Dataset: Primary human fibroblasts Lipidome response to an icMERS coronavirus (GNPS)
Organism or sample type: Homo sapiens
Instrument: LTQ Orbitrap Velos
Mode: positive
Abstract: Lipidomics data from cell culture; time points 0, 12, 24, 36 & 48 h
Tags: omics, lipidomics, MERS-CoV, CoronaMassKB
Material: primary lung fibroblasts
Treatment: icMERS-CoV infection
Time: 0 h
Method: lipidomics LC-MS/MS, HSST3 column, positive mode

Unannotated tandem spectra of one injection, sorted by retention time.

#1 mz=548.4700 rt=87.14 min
|m/z|интенсивность %|
|-----|-----|
|97.102|46|
|117.131|40|
|125.950|41|
|133.086|100|
|191.896|38|
|228.843|49|
|257.968|38|
|295.064|41|
|470.329|41|
|478.511|38|
|530.438|58|

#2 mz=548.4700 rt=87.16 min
|m/z|интенсивность %|
|-----|-----|
|401.392|9|
|461.432|10|
|463.417|15|
|471.391|23|
|475.508|66|
|488.260|13|
|489.368|18|
|490.470|16|
|492.579|9|
|502.876|7|
|505.384|8|
|512.670|18|
|513.384|8|
|520.667|7|
|529.835|27|
|530.697|100|
|531.555|81|
|540.075|11|

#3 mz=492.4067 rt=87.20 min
|m/z|интенсивность %|
|-----|-----|
|343.246|9|
|393.068|9|
|403.112|11|
|418.383|12|
|430.464|10|
|432.321|14|
|433.400|13|
|434.292|29|
|435.263|10|
|446.124|8|
|447.422|58|
|450.349|10|
|456.491|12|
|457.304|11|
|474.391|100|
|475.410|55|
|483.326|9|
|484.022|29|

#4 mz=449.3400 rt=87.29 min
|m/z|интенсивность %|
|-----|-----|
|85.113|24|
|99.092|11|
|141.082|51|
|289.328|42|
|290.152|61|
|291.175|68|
|292.016|6|
|308.290|15|
|309.256|27|
|337.302|7|
|389.314|24|
|391.335|21|
|405.324|6|
|407.288|11|
|413.493|15|
|431.349|100|
|432.416|24|
|433.162|28|

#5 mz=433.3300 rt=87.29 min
|m/z|интенсивность %|
|-----|-----|
|98.984|100|
|149.023|3|
|208.953|10|
|210.949|11|

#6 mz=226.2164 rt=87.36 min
|m/z|интенсивность %|
|-----|-----|
|86.111|41|
|100.130|33|
|136.118|3|
|141.043|20|
|150.114|18|
|166.065|100|
|167.129|94|
|167.931|7|
|169.211|4|
|180.162|2|
|184.146|10|
|184.996|3|
|193.232|2|
|208.203|33|
|209.221|13|

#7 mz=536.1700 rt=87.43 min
|m/z|интенсивность %|
|-----|-----|
|149.045|53|
|167.055|17|
|221.084|10|
|223.063|9|
|225.042|5|
|239.094|7|
|281.051|52|
|299.061|100|
|320.919|7|
|326.965|6|
|341.017|7|
|344.976|27|
|358.843|7|
|359.028|16|
|415.036|32|
|417.856|25|
|451.861|3|
|476.869|14|

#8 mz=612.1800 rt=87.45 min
|m/z|интенсивность %|
|-----|-----|
|149.044|28|
|221.083|31|
|222.085|9|
|223.080|13|
|239.094|20|
|241.091|10|
|281.050|11|
|285.009|27|
|286.009|12|
|287.006|24|
|299.061|21|
|301.058|16|
|355.069|60|
|356.069|38|
|357.066|100|
|402.982|14|
|417.033|13|
|420.991|12|

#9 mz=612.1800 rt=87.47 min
|m/z|интенсивность %|
|-----|-----|
|221.078|3|
|223.098|3|
|269.070|2|
|281.072|5|
|282.118|3|
|283.164|4|
|355.096|56|
|356.077|34|
|357.066|100|
|357.983|3|
|371.184|6|
|373.135|5|
|551.553|3|
|554.488|3|
|579.230|8|
|593.547|2|
|594.535|8|
|595.421|12|

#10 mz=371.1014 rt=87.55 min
|m/z|интенсивность %|
|-----|-----|
|98.931|3|
|115.908|3|
|123.040|5|
|133.086|6|
|138.066|3|
|142.930|3|
|149.043|6|
|155.945|3|
|173.084|2|
|211.097|4|
|254.073|7|
|266.998|9|
|285.009|100|
|299.062|7|
|352.391|6|
|353.232|3|
|355.069|65|

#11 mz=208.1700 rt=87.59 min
|m/z|интенсивность %|
|-----|-----|
|166.159|1|
|208.169|100|

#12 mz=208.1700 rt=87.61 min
|m/z|интенсивность %|
|-----|-----|
|111.016|9|
|117.052|7|
|149.198|8|
|152.188|36|
|163.212|5|
|166.135|77|
|176.198|10|
|180.231|22|
|190.228|100|
|191.197|19|

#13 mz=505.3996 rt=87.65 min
|m/z|интенсивность %|
|-----|-----|
|282.146|16|
|283.155|31|
|341.244|11|
|387.236|9|
|391.383|12|
|417.366|27|
|431.286|23|
|433.330|9|
|445.324|28|
|446.162|12|
|447.378|30|
|461.424|16|
|463.228|11|
|469.479|21|
|487.468|100|
|488.430|25|
|489.259|10|
|496.786|43|

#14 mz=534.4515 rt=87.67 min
|m/z|интенсивность %|
|-----|-----|
|329.201|6|
|385.153|7|
|403.292|7|
|416.215|6|
|443.246|8|
|446.479|7|
|447.388|6|
|449.398|11|
|461.372|7|
|474.279|31|
|474.967|15|
|475.688|9|
|488.509|8|
|492.526|5|
|499.527|12|
|516.539|100|
|517.393|54|
|518.433|6|

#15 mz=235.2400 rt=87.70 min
|m/z|интенсивность %|
|-----|-----|
|118.122|100|
|179.106|3|

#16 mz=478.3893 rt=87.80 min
|m/z|интенсивность %|
|-----|-----|
|102.127|2|
|111.117|2|
|263.900|7|
|281.911|5|
|304.903|12|
|322.914|33|
|360.838|33|
|418.853|9|
|419.852|100|
|437.863|4|

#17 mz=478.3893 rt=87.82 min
|m/z|интенсивность %|
|-----|-----|
|361.232|8|
|371.278|9|
|393.272|12|
|394.118|9|
|404.312|11|
|415.443|8|
|416.439|8|
|419.221|20|
|420.063|21|
|420.924|8|
|433.313|8|
|436.386|16|
|442.296|11|
|443.451|14|
|450.508|8|
|459.816|29|
|460.511|100|
|461.473|77|

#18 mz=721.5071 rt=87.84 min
|m/z|интенсивность %|
|-----|-----|
|437.524|9|
|552.193|10|
|589.865|13|
|595.539|17|
|599.403|11|
|606.762|10|
|633.430|10|
|637.389|10|
|647.727|12|
|660.864|12|
|661.702|37|
|663.620|15|
|675.656|11|
|685.766|14|
|702.874|23|
|703.751|100|
|704.700|41|
|705.512|24|

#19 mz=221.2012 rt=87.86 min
|m/z|интенсивность %|
|-----|-----|
|97.136|4|
|105.019|3|
|118.084|24|
|121.147|3|
|137.017|5|
|150.160|12|
|161.146|24|
|175.079|19|
|177.211|4|
|179.163|14|
|180.104|5|
|185.174|8|
|194.221|6|
|198.001|2|
|203.215|100|
|204.214|22|

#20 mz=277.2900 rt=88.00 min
|m/z|интенсивность %|
|-----|-----|
|132.106|36|
|146.137|100|
|146.870|4|
|221.246|4|
|235.207|3|
|259.230|11|
|260.239|3|

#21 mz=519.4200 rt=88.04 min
|m/z|интенсивность %|
|-----|-----|
|281.185|12|
|313.211|6|
|333.174|7|
|393.407|6|
|429.465|7|
|434.305|8|
|445.532|10|
|457.522|8|
|459.474|19|
|461.427|16|
|473.515|9|
|475.510|14|
|483.544|12|
|491.481|7|
|501.456|100|
|502.471|28|
|503.312|20|
|511.285|6|

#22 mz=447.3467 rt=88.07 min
|m/z|интенсивность %|
|-----|-----|
|85.103|10|
|99.112|10|
|141.117|61|
|149.025|4|
|289.132|100|
|307.227|27|
|429.276|3|
|431.150|13|

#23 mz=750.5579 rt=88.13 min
|m/z|интенсивность %|
|-----|-----|
|364.280|29|
|387.129|28|
|390.454|16|
|416.313|11|
|494.385|12|
|576.757|12|
|626.657|10|
|663.542|27|
|664.568|17|
|665.366|26|
|670.218|11|
|674.610|10|
|690.643|21|
|692.612|22|
|715.755|20|
|732.657|100|
|733.520|57|
|734.376|17|

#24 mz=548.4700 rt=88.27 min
|m/z|интенсивность %|
|-----|-----|
|132.052|45|
|133.085|100|
|171.935|42|
|257.968|47|
|271.734|50|
|334.034|44|
|379.278|37|
|428.864|52|

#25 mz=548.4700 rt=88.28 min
|m/z|интенсивность %|
|-----|-----|
|361.402|8|
|418.115|10|
|463.189|16|
|471.270|20|
|474.540|10|
|475.423|78|
|488.389|29|
|489.481|13|
|490.427|9|
|491.420|14|
|502.722|11|
|504.221|13|
|505.382|9|
|512.553|10|
|513.405|17|
|530.398|100|
|531.487|79|
|540.130|10|

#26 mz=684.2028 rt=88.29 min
|m/z|интенсивность %|
|-----|-----|
|132.138|10|
|149.044|46|
|167.055|14|
|221.084|32|
|223.063|6|
|225.042|42|
|239.094|24|
|281.050|12|
|285.009|36|
|296.330|7|
|299.061|21|
|324.986|8|
|341.017|45|
|355.069|28|
|359.028|100|
|400.983|12|
|418.994|9|
|552.606|54|

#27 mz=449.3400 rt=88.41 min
|m/z|интенсивность %|
|-----|-----|
|141.065|45|
|289.292|37|
|290.254|57|
|291.230|72|
|307.266|12|
|308.183|23|
|309.344|9|
|364.233|4|
|387.397|8|
|389.383|30|
|390.245|7|
|391.275|17|
|392.371|4|
|405.374|8|
|413.473|19|
|431.415|100|
|432.390|21|
|433.243|20|

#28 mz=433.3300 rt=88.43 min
|m/z|интенсивность %|
|-----|-----|
|99.099|6|
|127.045|19|
|141.082|26|
|149.023|5|
|209.003|6|
|210.951|8|
|275.148|24|
|289.065|39|
|293.263|10|
|307.217|12|
|318.966|14|
|320.945|100|
|321.913|9|
|322.903|56|
|323.859|9|
|345.165|5|
|415.351|36|
|416.319|10|

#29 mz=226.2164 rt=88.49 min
|m/z|интенсивность %|
|-----|-----|
|86.106|35|
|100.108|26|
|123.118|7|
|141.117|19|
|141.821|3|
|150.104|20|
|155.203|5|
|166.085|100|
|167.150|88|
|169.111|5|
|180.116|4|
|184.169|6|
|192.091|6|
|193.165|3|
|198.141|5|
|207.229|3|
|208.149|28|
|209.103|15|

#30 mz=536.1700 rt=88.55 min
|m/z|интенсивность %|
|-----|-----|
|149.044|57|
|167.055|18|
|221.084|10|
|223.063|10|
|225.042|5|
|239.094|7|
|281.050|54|
|299.061|100|
|320.918|8|
|322.914|4|
|326.964|6|
|341.017|8|
|344.975|27|
|358.843|7|
|359.027|15|
|415.035|34|
|417.856|27|
|476.869|15|
